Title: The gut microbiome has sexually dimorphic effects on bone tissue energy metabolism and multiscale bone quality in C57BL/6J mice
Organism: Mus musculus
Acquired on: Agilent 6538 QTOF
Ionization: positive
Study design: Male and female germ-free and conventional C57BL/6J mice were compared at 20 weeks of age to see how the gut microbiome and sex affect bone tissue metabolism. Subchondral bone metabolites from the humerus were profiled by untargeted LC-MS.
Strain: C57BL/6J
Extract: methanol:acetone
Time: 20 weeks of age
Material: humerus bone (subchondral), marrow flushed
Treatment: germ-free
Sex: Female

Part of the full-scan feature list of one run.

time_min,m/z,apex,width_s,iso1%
0.41,139.121,2.6e3,41,-
0.41,217.041,2.1e3,41,-
0.41,147.087,1.9e3,11,-
0.41,230.979,1.9e3,33,-
0.41,651.855,1.8e3,25,-
0.41,165.009,1.6e3,24,-
0.44,176.062,5.5e3,39,-
0.44,107.070,3.6e3,42,-
0.44,126.969,1.7e3,14,-
0.46,175.030,4.6e3,39,-
0.46,289.119,3.1e3,41,-
0.46,254.244,1.9e3,33,-
0.46,474.934,1.4e3,12,-
0.48,162.047,6.7e3,39,-
0.48,231.053,4.0e3,5,-
0.48,104.104,1.9e3,42,-
0.48,269.985,1.9e3,22,-
0.48,241.039,1.7e3,14,-
0.48,203.061,1.6e3,38,-
0.48,366.956,1.5e3,18,-
0.50,719.843,1.5e3,11,-
0.53,120.983,5.5e3,39,-
0.53,217.077,2.9e3,39,-
0.53,323.039,2.5e3,31,-
0.53,315.187,1.9e3,40,-
0.53,320.949,1.6e3,22,-
0.53,277.095,1.4e3,23,-
0.53,379.907,1.3e3,12,-
0.55,190.039,2.8e3,37,-
0.55,288.150,2.2e3,41,-
0.57,312.033,2.1e3,15,-
0.57,369.258,1.9e3,18,-
0.57,177.010,1.4e3,12,-
0.57,226.210,1.3e3,14,-
0.57,231.090,1.2e3,15,-
0.59,134.093,7.5e3,42,-
0.59,291.110,2.9e3,12,-
0.59,104.954,2.6e3,18,-
0.62,132.984,7.8e3,40,-
0.62,233.072,2.3e3,39,-
0.62,120.078,1.7e3,18,-
0.64,217.097,7.6e3,7,-
0.64,255.054,4.0e3,40,-
0.64,245.095,3.0e3,41,-
0.64,204.058,2.8e3,39,-
0.66,161.013,3.0e3,39,-
0.66,160.031,2.7e3,39,-
0.66,333.156,1.2e3,11,-
0.66,296.289,1.1e3,11,-
0.69,289.155,2.6e3,41,-
0.69,126.969,1.8e3,12,-
0.71,231.053,3.1e3,10,-
0.71,101.114,2.6e3,40,-
0.71,431.060,2.1e3,38,-
0.71,317.116,1.9e3,11,-
0.71,284.326,1.7e3,41,-
0.71,176.025,1.5e3,7,-
0.71,447.894,1.2e3,15,-
0.71,147.087,1.2e3,8,-
0.71,165.009,1.1e3,10,-
0.73,214.136,6.8e3,40,-
0.73,319.145,3.3e3,39,-
0.73,189.010,1.5e3,11,-
0.73,241.039,1.5e3,10,-
0.73,133.956,1.4e3,11,-
0.73,329.100,1.2e3,10,-
0.73,373.225,1.2e3,10,-
0.75,198.125,2.8e3,14,-
0.80,192.155,2.0e3,18,-
0.82,439.127,7.6e3,7,-
0.87,425.281,4.8e3,5,-
0.87,383.065,3.8e3,5,-
1.66,217.220,6.4e3,8,-
1.84,819.467,7.0e3,10,-
1.87,204.118,7.4e3,8,-
1.89,114.088,7.9e3,27,-
1.91,133.084,7.5e3,11,-
1.93,430.259,6.7e3,18,-
2.00,956.640,7.0e3,8,-
2.00,947.577,6.7e3,10,-
2.02,326.373,7.8e3,16,-
2.02,862.490,6.3e3,8,-
2.02,261.577,5.8e3,10,-
2.07,301.122,6.6e3,33,-
2.07,124.163,6.4e3,7,-
2.12,319.169,5.9e3,10,-
2.16,597.302,7.5e3,12,-
2.16,305.410,5.8e3,11,-
2.18,362.917,7.8e3,14,-
2.21,312.322,7.7e3,14,-
2.21,453.786,6.2e3,5,-
2.21,284.290,5.9e3,15,-
2.27,345.145,5.6e3,12,-
2.32,517.218,7.8e3,11,-
2.34,104.353,6.5e3,16,-
2.34,104.364,6.4e3,8,-
2.34,294.932,6.0e3,8,-
2.37,379.913,7.0e3,27,-
2.37,787.831,6.6e3,10,-
2.37,498.891,6.3e3,16,-
2.39,583.873,7.9e3,19,-
2.39,200.950,7.5e3,8,-
2.39,651.855,7.0e3,18,-
2.39,719.843,6.6e3,14,-
2.39,566.880,6.6e3,5,-
2.41,804.819,6.2e3,7,-
2.43,214.222,5.8e3,8,-
2.48,753.826,6.6e3,7,-
2.48,551.305,6.2e3,10,-
2.48,821.808,6.0e3,8,-
2.50,685.842,7.1e3,7,-
2.52,549.861,7.6e3,8,-
2.73,338.958,6.6e3,7,-
2.80,539.222,7.2e3,5,-
2.80,104.328,6.0e3,16,-
2.82,182.009,7.1e3,11,-
2.93,104.275,7.2e3,5,-
2.96,106.108,7.7e3,10,-
3.02,333.112,7.5e3,10,-
3.02,627.308,6.0e3,12,-
3.05,459.270,6.7e3,8,-
3.14,106.112,7.0e3,25,-
3.14,234.976,6.5e3,11,-
3.16,305.154,6.1e3,15,-
3.23,158.149,6.1e3,31,-
3.23,573.332,5.9e3,11,-
3.23,162.109,5.5e3,8,-
3.25,104.360,5.8e3,16,-
3.27,205.148,7.2e3,8,-
3.27,104.388,5.4e3,16,-
3.30,321.111,5.8e3,16,-
3.32,106.108,7.7e3,22,-
3.32,566.979,6.3e3,22,-
3.32,278.231,6.0e3,11,-
3.32,104.339,5.8e3,8,-
3.34,311.008,5.3e3,12,-
3.36,124.163,4.4e3,12,-
3.39,430.908,6.5e3,22,-
3.41,545.320,7.7e3,7,-
3.41,446.879,5.8e3,10,-
3.41,294.932,4.2e3,8,-
3.41,103.998,4.0e3,15,-
3.43,328.059,7.0e3,12,-
3.43,378.992,5.5e3,14,-
3.43,362.924,5.4e3,14,-
3.43,104.958,4.8e3,25,-
3.43,566.880,4.8e3,16,-
3.48,306.078,6.6e3,8,-
3.48,582.302,6.4e3,22,-
3.48,176.141,4.9e3,56,-
3.50,453.164,7.4e3,30,-
3.50,106.948,6.2e3,18,-
3.50,575.316,6.2e3,25,-
3.50,200.950,5.5e3,7,-
3.52,305.154,5.6e3,11,-
3.57,107.070,7.7e3,71,-
3.57,572.325,5.9e3,5,-
3.57,151.126,5.4e3,22,-
3.59,278.225,6.4e3,23,-
3.59,352.988,6.3e3,27,-
3.59,190.140,5.6e3,23,-
3.61,106.062,5.7e3,31,-
3.64,627.265,7.3e3,7,-
3.64,208.886,6.6e3,10,-
3.68,104.527,7.7e3,29,-
3.68,178.140,4.2e3,15,-
3.70,104.691,4.5e3,19,-
3.70,139.100,3.3e3,10,-
3.73,104.516,7.2e3,11,-
3.73,104.630,4.6e3,18,-
3.73,176.150,3.4e3,14,-
3.75,222.864,5.3e3,16,-
3.75,139.117,3.8e3,23,-
3.77,188.031,4.5e3,11,-
3.80,146.115,4.9e3,41,-
3.80,166.128,3.6e3,5,-
3.82,604.318,5.1e3,5,-
3.84,104.662,3.3e3,12,-
3.86,681.323,7.8e3,11,-
3.86,200.064,4.0e3,10,-
3.86,250.862,3.7e3,15,-
3.89,234.891,7.1e3,27,-
3.89,608.377,5.5e3,10,-
3.89,636.409,4.8e3,10,-
3.91,106.948,4.7e3,12,-
3.93,292.208,4.3e3,7,-
3.93,314.187,4.1e3,5,-
3.95,134.028,5.0e3,16,-
3.98,258.896,4.4e3,10,-
4.00,312.009,5.0e3,5,-
4.00,114.062,4.5e3,8,-
4.00,261.128,3.8e3,7,-
4.02,134.016,6.0e3,5,-
4.05,104.573,3.6e3,7,-
4.07,323.033,6.7e3,12,-
4.07,390.912,5.7e3,7,-
4.07,311.898,5.6e3,16,-
4.07,339.003,5.5e3,11,-
4.07,295.930,5.5e3,14,-
4.07,332.179,4.5e3,11,-
